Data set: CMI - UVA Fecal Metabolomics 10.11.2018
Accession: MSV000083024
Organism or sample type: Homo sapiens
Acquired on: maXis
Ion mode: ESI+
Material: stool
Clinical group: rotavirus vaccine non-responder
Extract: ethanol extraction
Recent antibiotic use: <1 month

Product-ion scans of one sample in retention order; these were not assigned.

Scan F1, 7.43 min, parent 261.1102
84.9386,96  94.9431,115  116.9712,109  118.9606,61  147.1179,217  153.8522,109  156.1000,86  192.9916,83  201.0726,51  211.9233,131  218.1015,102  220.8706,147  228.8748,77  230.8631,140  231.8774,73  233.8971,96  236.8917,105  251.9091,185  253.9053,144  259.0774,41  261.1099,999

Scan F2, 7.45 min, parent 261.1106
76.9343,96  91.9611,40  100.0382,81  115.9602,149  115.9775,137  152.9849,111  158.8582,116  159.9776,63  181.1023,68  185.8757,68  193.8729,76  194.8655,48  203.8971,86  218.8897,96  220.0948,99  221.1521,101  233.9004,91  235.8837,66  235.9118,53  236.9042,116  250.8913,63  251.9075,121  255.0283,73  255.9066,94  261.1101,999

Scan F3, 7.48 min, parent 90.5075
86.9432,428  88.0041,999  88.9975,771

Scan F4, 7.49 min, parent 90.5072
84.5028,248  88.0031,999  88.5042,675

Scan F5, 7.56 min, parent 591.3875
129.0910,24  132.0990,15  149.0584,17  150.0647,16  158.0998,13  174.1302,14  191.0121,13  191.0670,13  195.1048,22  211.0969,14  212.0136,16  237.0075,30  245.2245,15  258.1347,13  259.1728,15  269.1846,17  277.1730,14  311.0887,19  331.1429,16  371.1645,19  429.2665,19  448.2560,13  457.2367,16  500.0919,14  577.4141,13  588.4456,15  589.4160,58  591.3884,999

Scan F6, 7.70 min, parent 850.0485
113.9721,44  125.0611,44  153.9919,48  177.9874,53  179.9798,40  182.9679,40  204.0957,41  227.9300,83  236.9579,40  245.9308,58  246.9235,71  248.9227,56  277.2161,41  319.9364,77  320.9197,41  367.7454,53  431.9520,72  450.9025,42  583.9642,51  675.9916,204  696.0222,42  807.8630,52  807.9988,999  809.0013,137  809.9907,43  837.0899,43  847.5221,58  850.0507,113

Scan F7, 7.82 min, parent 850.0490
83.0215,37  95.0863,33  173.9942,32  175.9875,40  185.9053,32  212.9179,73  225.9305,34  227.9264,49  236.9669,89  245.9392,77  246.9202,45  247.9347,37  304.1734,39  334.0450,32  337.9438,33  343.9915,32  431.9516,32  451.9459,45  505.3538,77  534.1484,32  543.9580,35  655.9796,43  675.9720,119  695.9963,41  807.8426,36  807.9992,999  809.0038,253  850.0610,96

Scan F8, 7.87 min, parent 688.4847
81.0316,277  87.0427,135  97.0622,155  99.0802,218  101.0940,138  115.0745,332  117.0906,999  123.0456,142  153.0069,112  157.1036,277  157.1263,155  175.1302,224  181.1248,114  186.1201,290  215.1484,167  233.1806,243  277.2241,138  371.2379,119  389.2489,500  447.2952,169  504.3216,114  505.3445,258  506.3370,112  563.3704,402  619.3992,184  621.4193,186  644.6097,129  679.4617,171

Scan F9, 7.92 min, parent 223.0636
84.9588,417  96.9342,516  97.1008,406  109.9621,406  126.9643,494  135.0451,582  138.9632,329  139.9903,637  141.9382,296  156.9841,362  157.9545,318  161.9698,252  165.0932,373  166.9853,318  174.9947,406  176.1428,230  178.9640,472  180.0036,494  191.0012,143  196.9788,263  198.9772,329  200.9868,494  207.0379,626  208.0322,220  209.0117,999  223.0646,966

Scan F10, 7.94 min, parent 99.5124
76.9346,26  78.9987,82  79.9966,39  88.0040,563  88.0775,23  89.0029,134  97.0097,999  98.0119,57

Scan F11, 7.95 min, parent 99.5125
78.9971,122  79.9972,52  82.1014,63  88.0029,342  89.0022,57  97.0093,999  98.0069,341

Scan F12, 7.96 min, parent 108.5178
79.9964,215  87.9986,366  95.0071,308  96.0100,279  97.0101,488  98.0128,441  99.8680,93  100.0132,186  106.0160,999  107.0114,378

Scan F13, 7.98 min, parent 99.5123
78.9971,56  86.9395,43  88.0041,414  89.0024,163  92.9379,38  97.0086,999  98.0010,135

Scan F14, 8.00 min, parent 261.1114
102.9474,54  115.9658,127  116.9723,108  117.9599,223  121.9568,99  141.0684,111  142.1543,111  156.1006,115  174.8653,57  187.8687,83  209.9008,64  211.8639,130  214.0117,73  215.8874,80  217.8651,83  222.8646,102  233.8994,115  235.8966,83  252.9102,99  261.1125,999

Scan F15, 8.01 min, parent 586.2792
120.0829,79  137.1128,82  167.0746,81  189.0112,72  197.0744,81  211.1216,68  214.1455,124  225.1102,68  227.1147,108  228.1250,178  241.1344,123  242.1414,71  244.0859,71  257.1607,78  271.1069,139  271.1438,101  273.1188,77  273.1628,64  284.1138,82  285.1317,75  286.1329,163  288.1414,126  299.0993,78  299.1426,645  300.1418,170  301.1574,999  302.1624,335  422.3372,79

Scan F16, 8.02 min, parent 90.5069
88.0047,999  88.4977,140  88.5674,89

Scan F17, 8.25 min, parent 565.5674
101.0704,78  121.0984,68  149.0985,73  163.0142,78  167.1048,78  169.1245,76  180.8730,73  204.0847,70  212.8774,83  216.0264,68  243.1718,89  276.9458,71  281.2985,474  282.2815,905  283.2829,511  284.3009,73  299.3061,262  309.3283,436  310.3118,999  311.2836,92  311.3225,186  327.3356,379  328.3404,108  357.8242,113  436.1035,66  459.3463,68  493.0722,70  565.5598,502

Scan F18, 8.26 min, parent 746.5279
81.0325,196  99.0821,224  115.0780,256  117.0896,380  157.1035,328  157.1231,175  159.1413,210  175.1346,552  186.1205,671  215.1438,368  215.1629,275  233.1762,210  244.1653,170  305.8728,130  331.2136,219  389.2461,305  409.2698,140  445.2801,142  447.2886,470  505.3348,999  506.3335,335  563.3732,245  603.3991,126  621.4185,412  622.4059,142  679.4526,324  737.5038,321  744.8417,203

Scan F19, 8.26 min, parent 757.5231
117.0919,55  143.0555,26  159.1381,31  175.1371,44  176.1409,27  184.0703,26  186.1199,47  190.8976,34  209.1128,29  247.0459,39  252.1266,27  295.1104,28  329.1923,29  331.2151,28  333.7810,26  337.1205,47  362.8413,29  383.2219,26  407.8070,28  412.7307,32  447.2944,50  505.3395,45  506.3471,52  563.3738,35  586.6006,28  643.7653,26  678.0118,35  757.5236,999

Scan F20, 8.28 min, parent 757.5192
108.0841,21  117.0890,60  123.0415,30  174.8572,20  175.1341,23  178.0987,29  186.1239,21  213.1168,22  215.1452,41  233.1715,26  252.0928,26  278.1406,27  292.2394,25  300.8619,43  306.7972,29  317.1236,24  341.3123,24  360.7513,24  369.3416,27  390.2586,21  433.7404,21  447.2907,35  578.4024,22  621.4339,24  622.4350,25  679.4453,37  702.0131,24  757.5154,999

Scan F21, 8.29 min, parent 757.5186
80.9490,12  86.1022,16  87.0491,16  99.0815,43  115.0778,22  117.0934,36  132.1067,12  154.1648,14  157.1022,15  175.1315,25  184.0717,20  244.1722,27  248.1625,13  271.1542,14  350.2668,12  411.0902,11  437.7476,12  445.2707,21  506.3435,15  563.3757,18  573.9036,12  659.4729,16  677.4371,12  679.4709,13  696.8638,16  727.2335,12  749.6843,13  757.5187,999

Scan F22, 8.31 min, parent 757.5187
99.0822,34  108.0854,19  117.0916,31  149.0287,15  157.1178,29  168.0381,26  175.1357,16  184.0714,15  215.1698,14  224.0684,18  233.1824,18  261.1871,15  273.1920,16  284.8120,16  297.1147,18  327.1972,16  357.1558,23  374.8600,15  387.2360,15  444.9787,16  470.9575,15  621.4282,19  636.5379,16  646.0726,16  679.4526,36  713.3941,15  719.9777,16  757.5205,999

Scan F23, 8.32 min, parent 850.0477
81.0695,26  173.9913,28  175.9850,45  227.9288,52  228.9078,76  232.9219,47  236.9592,45  245.9374,74  246.9190,68  247.9365,38  248.9195,36  250.9158,29  251.9877,30  299.9301,35  319.9293,43  410.2884,28  411.9413,31  431.9444,58  563.9749,30  655.9843,35  675.9811,91  693.9883,62  696.0312,30  807.9171,33  808.0016,999  808.9985,268  810.0045,39  850.0513,128

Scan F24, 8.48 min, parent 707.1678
117.0930,90  121.1018,73  124.9987,65  137.1069,70  153.0200,68  157.1060,68  181.0938,71  184.0739,92  223.0217,65  227.0332,84  267.1547,71  268.9995,108  271.9379,65  285.0086,67  301.0518,76  307.1174,76  357.0724,174  358.0722,71  365.1369,144  371.1085,67  373.1065,70  382.9193,84  431.1013,109  441.2112,67  446.1263,95  447.1191,100  703.5209,81  707.1746,999

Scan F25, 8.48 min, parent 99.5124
79.9954,41  81.0690,35  86.9031,55  88.0045,334  91.0096,53  93.0018,48  96.9011,33  97.0093,999  97.0798,29  98.0062,224

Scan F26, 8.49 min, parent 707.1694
129.9290,56  179.0737,52  181.0868,56  184.0769,92  190.9118,51  191.0014,90  207.0325,68  223.0640,73  225.0417,108  243.9235,72  251.1242,52  267.0151,52  268.9819,69  299.0596,124  300.0629,111  314.8874,59  321.0998,83  342.0342,61  355.0465,68  357.0635,137  359.0300,68  359.2412,53  367.1809,52  371.1071,65  373.1174,82  431.0955,113  449.1089,52  707.1659,999

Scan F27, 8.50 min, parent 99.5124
78.9981,51  85.0101,42  88.0042,243  89.0016,31  97.0097,999  97.1088,50  98.0059,170

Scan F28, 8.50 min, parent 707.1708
80.9474,52  102.0534,54  133.0950,56  166.0955,50  179.9575,56  184.0755,193  190.9060,76  192.8930,53  209.0404,49  223.0731,110  225.0621,53  233.0741,58  234.0792,64  260.0020,54  268.8326,72  269.0063,49  277.2212,56  283.0517,61  294.2450,68  299.0860,52  301.0601,61  355.0767,71  357.0646,68  373.1117,115  431.1976,56  445.1143,49  535.3809,53  707.1694,999

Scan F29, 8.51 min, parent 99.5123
78.9970,98  79.9944,70  83.9960,107  87.9839,78  88.0034,524  89.0030,87  97.0093,999  97.0910,37  98.0082,146

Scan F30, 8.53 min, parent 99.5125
78.9980,54  79.9962,102  84.9458,54  88.0049,999  89.0039,102  91.0083,52  92.9500,34  97.0090,983  98.0046,72

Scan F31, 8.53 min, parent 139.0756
80.9483,166  89.9193,147  94.0774,178  94.8980,59  95.0845,159  99.0880,87  100.9573,178  117.9559,75  118.9680,115  119.0031,87  126.9684,325  139.0776,999

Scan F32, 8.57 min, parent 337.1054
86.0952,29  91.0479,28  95.0784,33  100.0754,69  103.0772,34  125.1350,61  128.1042,32  135.1077,35  139.1194,47  142.1216,30  158.0001,28  168.8690,34  181.0819,35  196.0948,28  198.1152,54  202.0262,29  209.0779,38  211.2054,42  230.1759,30  237.1734,29  243.0584,41  265.1512,50  266.2578,31  279.1264,45  303.3060,37  321.3181,95  335.2248,29  337.1049,999

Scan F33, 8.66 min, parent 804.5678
81.0305,184  87.0418,256  99.0807,318  101.0956,255  108.0870,249  115.0772,361  117.0905,999  157.1043,603  175.1327,417  186.1265,520  206.1381,235  215.1445,398  233.1771,309  244.1693,226  273.1844,209  291.2207,216  331.2067,394  389.2534,505  447.2968,493  448.3029,223  505.3389,508  506.3356,302  563.3801,617  621.4197,480  679.4553,393  737.5045,591  738.5001,204  795.5579,310

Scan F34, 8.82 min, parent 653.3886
97.1003,41  101.0602,56  115.0732,47  137.0580,53  177.1287,63  188.9073,40  190.9123,48  199.0536,41  209.9978,42  216.0970,51  227.0912,80  233.0983,41  241.0565,41  247.2366,48  249.1378,46  254.9000,47  264.2616,45  265.2493,42  281.1502,41  316.1849,69  325.1657,67  337.1055,85  357.8107,43  371.2140,56  561.5524,43  633.6310,111  650.4528,53  653.3907,999

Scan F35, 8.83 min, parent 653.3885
83.0697,43  103.0431,43  119.0858,47  141.1269,42  153.0022,43  171.0240,39  188.9055,50  211.0930,48  215.0881,53  217.0382,42  227.0231,39  236.1421,40  252.2724,70  264.2763,107  282.2810,82  290.1832,53  298.2695,59  303.8217,40  315.1860,56  324.6611,59  337.1104,148  355.2618,48  366.3755,41  368.3311,45  540.6508,49  632.6393,49  633.6460,112  653.3891,999

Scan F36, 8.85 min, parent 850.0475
95.0846,30  123.1157,26  155.9836,27  162.9636,26  175.9873,64  210.9174,38  227.9274,66  245.9485,41  246.9270,51  247.9040,26  248.9184,40  268.9183,33  299.9291,30  388.9870,30  471.9586,37  543.9572,30  563.9791,56  655.9758,39  675.9849,105  683.6441,32  684.6456,39  685.6412,26  808.0001,999  809.0036,169  845.5735,36  846.0828,161  846.5839,109  850.0372,54

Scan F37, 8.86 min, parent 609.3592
108.0868,78  117.0918,124  123.0385,42  140.0679,41  157.1003,45  175.1323,44  178.0767,42  180.1090,46  185.0750,44  195.9655,47  201.0408,41  233.1824,41  235.0348,36  264.0240,36  269.1295,41  273.2037,55  280.2641,36  287.1147,36  295.1525,36  296.1618,39  302.9761,53  322.2242,36  364.1991,43  403.1863,41  406.8550,43  537.2820,38  554.2860,63  609.3625,999

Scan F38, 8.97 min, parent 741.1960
99.0777,100  101.0954,107  108.0851,174  117.0906,360  147.0661,102  149.0454,268  167.0559,213  175.1352,388  195.1507,89  225.0421,112  239.0952,227  248.9884,95  281.0542,191  282.0530,92  295.1067,107  299.0625,999  300.0611,258  301.0565,159  326.9724,88  355.0676,200  356.0733,101  359.0326,383  360.0267,89  415.0433,145  416.0374,148  429.0868,193  430.0913,112  503.1109,182

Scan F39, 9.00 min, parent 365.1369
86.0956,77  107.0830,77  116.9712,82  140.0687,98  145.0570,34  149.0300,50  151.9713,30  167.1012,73  169.8353,70  176.1121,45  189.0199,93  197.1161,50  200.8817,66  209.0879,77  239.0018,70  251.2002,70  267.0444,100  307.1451,70  319.1308,54  321.2036,73  365.1363,999

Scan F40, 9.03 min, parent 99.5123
76.9336,81  78.9983,213  79.9957,108  88.0040,900  88.0913,108  89.0022,324  97.0095,999  98.0062,654

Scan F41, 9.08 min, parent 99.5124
88.0041,548  89.0025,141  89.9900,53  93.0022,155  97.0102,999  98.0082,71

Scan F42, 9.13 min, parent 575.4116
79.0642,107  81.0305,245  87.0427,395  99.0806,367  108.0867,999  115.0779,87  117.0911,559  137.1068,300  157.1253,155  166.1298,481  175.1337,472  176.1325,101  176.7995,73  177.1208,130  186.1259,161  195.1496,150  195.8039,89  215.1427,200  224.1711,114  233.1790,244  244.1689,161  273.1803,96  291.2200,89  389.2555,97  390.2527,90  447.2953,195  505.3310,200  563.3843,118

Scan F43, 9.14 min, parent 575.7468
81.0302,753  87.0429,329  95.0888,95  99.0817,212  101.0933,105  108.0861,999  115.0755,251  117.0913,864  118.0934,95  137.1082,559  157.1220,230  166.1281,513  175.1345,567  176.1428,142  186.1253,194  195.1518,260  215.1667,92  233.1754,154  255.1644,109  332.2148,122  349.2637,122  389.2455,198  407.3006,96  447.2997,343  505.3408,341  506.3397,127  563.3801,142  564.3815,95

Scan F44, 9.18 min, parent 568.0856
87.0433,325  97.0663,31  99.0805,263  101.0956,121  108.0859,665  109.0887,30  115.0756,209  117.0913,999  118.0951,75  131.0684,32  137.1068,132  157.1217,65  159.1423,39  175.1345,305  176.1415,41  195.1518,31  233.1749,141  264.2718,82  281.2953,38  282.2825,56  283.2816,31  291.2200,49  299.3094,34  310.3105,75  367.2708,29  565.3358,679  565.5654,75  566.3333,162

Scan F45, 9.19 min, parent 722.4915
81.0307,57  108.0858,59  123.0779,94  247.8322,57  251.0471,162  307.0864,62  307.1155,80  308.1271,65  316.1873,62  327.0783,420  328.0811,133  383.1390,301  384.1427,112  385.1478,74  439.2023,850  440.2088,195  495.2651,999  496.2722,274  551.3362,292  552.3419,109  607.3942,268  608.3940,92  663.4544,729  664.4595,715  665.4171,74  665.4589,243  685.4335,277  686.4501,120

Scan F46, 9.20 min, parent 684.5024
79.0654,51  81.0751,57  87.0452,395  99.0790,242  101.0954,114  108.0864,417  115.0745,421  116.0859,52  117.0909,999  118.0934,66  123.0836,69  157.1204,72  166.0557,47  166.1255,80  175.1349,477  176.1332,77  195.1411,49  211.0949,56  233.1769,225  249.1540,48  262.2029,51  264.2699,47  282.2846,67  283.2940,47  291.2116,64  367.2789,49  578.9897,54  666.6336,54

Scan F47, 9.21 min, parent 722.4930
81.0723,95  84.0420,62  85.0993,62  105.0713,61  117.0925,199  147.1195,80  189.0221,69  212.9750,74  215.0244,66  237.1137,67  307.1154,143  327.0772,702  328.0844,74  358.2014,66  383.1428,267  384.1438,66  408.0741,77  439.2019,501  440.1999,88  495.2672,999  496.2686,367  497.2682,69  525.3394,70  551.3304,276  607.3842,285  663.4540,697  664.4616,414  685.4365,162

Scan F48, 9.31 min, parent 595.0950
79.0632,125  81.0312,399  87.0437,399  99.0799,304  108.0853,404  115.0747,300  117.0909,504  118.0970,111  137.1054,201  157.0964,102  166.1297,296  175.1346,262  177.1211,127  186.1255,195  195.1539,120  206.1410,100  215.1473,127  224.1735,131  273.1801,113  299.0604,107  309.3292,206  310.3105,999  311.3142,123  327.3402,143  355.0770,146  389.2511,183  447.2959,242  505.3394,254

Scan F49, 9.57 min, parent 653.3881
87.0475,34  97.0662,45  117.0898,28  123.0420,28  132.0989,32  137.1025,29  149.0470,26  169.9195,27  192.1098,26  195.9983,33  207.0321,44  217.1080,29  227.1271,26  231.1660,26  248.9019,26  279.1113,26  297.0818,33  310.8420,29  333.1756,33  337.1096,129  365.7122,31  445.3902,32  501.9163,33  542.3996,27  581.2773,43  602.9014,35  626.4124,32  653.3865,999

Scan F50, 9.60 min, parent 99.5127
79.0013,139  88.0043,345  96.8794,75  97.0113,999  97.1232,46  97.9998,132

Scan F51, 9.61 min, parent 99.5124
88.0070,214  89.0007,439  97.0086,999  97.9532,191  98.0040,595
